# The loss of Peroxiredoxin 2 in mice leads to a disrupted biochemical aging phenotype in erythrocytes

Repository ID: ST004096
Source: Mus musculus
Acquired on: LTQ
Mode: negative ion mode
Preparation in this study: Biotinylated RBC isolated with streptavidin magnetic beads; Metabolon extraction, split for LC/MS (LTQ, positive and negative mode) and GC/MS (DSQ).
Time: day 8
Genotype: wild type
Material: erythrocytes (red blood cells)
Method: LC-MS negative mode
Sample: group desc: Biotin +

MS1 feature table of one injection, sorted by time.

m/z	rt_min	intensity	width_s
327.2	1.14	2.1e3	3
254.5	1.14	6.9e3	81
363.2	1.14	1.7e3	5
315.1	1.14	1.4e3	4
329.6	1.15	1.5e3	3
209.2	1.17	1.7e3	3
381.0	1.17	1.3e3	2
244.9	1.17	2.7e3	12
328.4	1.17	1.8e3	3
378.2	1.17	1.6e3	4
239.1	1.18	1.9e3	5
160.1	1.18	1.3e3	5
261.1	1.20	1.9e3	4
271.1	1.21	2.6e3	1
219.1	1.22	3.4e3	3
372.7	1.22	1.5e3	7
320.3	1.23	3.7e3	2
259.0	1.24	1.3e3	9
316.4	1.26	1.8e3	7
244.2	1.26	1.8e3	7
748.1	1.26	1.6e3	4
293.1	1.26	1.5e3	5
282.4	1.27	3.1e3	4
566.1	1.27	2.5e3	3
326.1	1.27	2.1e3	4
442.3	1.27	1.5e3	1
214.1	1.27	5.4e3	4
230.9	1.27	4.1e3	4
359.2	1.27	2.1e3	3
301.0	1.27	1.8e3	5
264.1	1.27	1.6e3	5
360.2	1.27	1.5e3	1
268.1	1.27	1.5e3	3
229.2	1.28	8.9e3	3
229.9	1.28	8.2e3	3
181.1	1.28	4.6e3	3
215.0	1.28	2.5e3	4
265.0	1.28	2.1e3	2
267.2	1.28	1.7e3	4
226.1	1.28	1.5e3	5
246.1	1.28	1.5e3	9
458.8	1.28	1.3e3	3
252.1	1.29	2.7e3	3
355.1	1.29	1.8e3	3
396.8	1.29	1.4e3	3
696.2	1.30	1.3e3	2
329.0	1.30	1.6e3	8
699.9	1.31	1.5e3	3
540.1	1.32	3.6e3	2
757.5	1.32	2.9e3	2
683.8	1.32	2.4e3	2
699.7	1.32	2.3e3	3
679.4	1.32	2.3e3	2
694.2	1.32	1.8e3	2
682.1	1.32	1.7e3	2
216.2	1.32	1.3e3	2
745.7	1.32	1.3e3	2
144.3	1.33	4.4e3	7
692.1	1.33	3.4e3	2
274.2	1.33	9.7e3	2
224.2	1.34	4.2e3	3
329.2	1.34	1.4e3	5
244.3	1.35	2.0e3	3
328.3	1.36	2.4e3	3
351.5	1.36	1.4e3	4
375.2	1.36	1.4e3	3
406.9	1.37	5.4e3	2
466.0	1.37	2.2e3	2
242.2	1.38	1.5e3	8
240.1	1.39	2.2e3	3
670.1	1.39	1.6e3	2
266.4	1.40	1.8e3	4
235.1	1.40	1.6e3	3
307.2	1.40	1.4e3	4
194.1	1.41	7.5e3	2
217.0	1.41	2.7e3	4
268.0	1.41	2.2e3	1
376.1	1.41	1.7e3	1
420.2	1.41	1.6e3	2
362.2	1.41	1.5e3	4
373.0	1.41	1.5e3	8
402.3	1.41	1.4e3	2
459.2	1.41	1.4e3	2
306.1	1.41	1.3e3	4
130.2	1.42	6.4e3	3
193.1	1.42	3.9e3	2
289.2	1.42	2.8e3	2
233.1	1.42	2.5e3	3
320.5	1.42	2.2e3	4
305.3	1.42	2.0e3	3
389.0	1.42	1.5e3	2
270.1	1.43	3.2e3	2
377.0	1.44	1.5e4	2
168.1	1.44	4.2e3	5
308.1	1.44	1.7e3	3
586.1	1.44	1.4e3	2
264.1	1.45	1.4e3	6
312.4	1.45	1.3e3	3
315.1	1.48	1.5e3	3
216.4	1.48	1.4e3	3
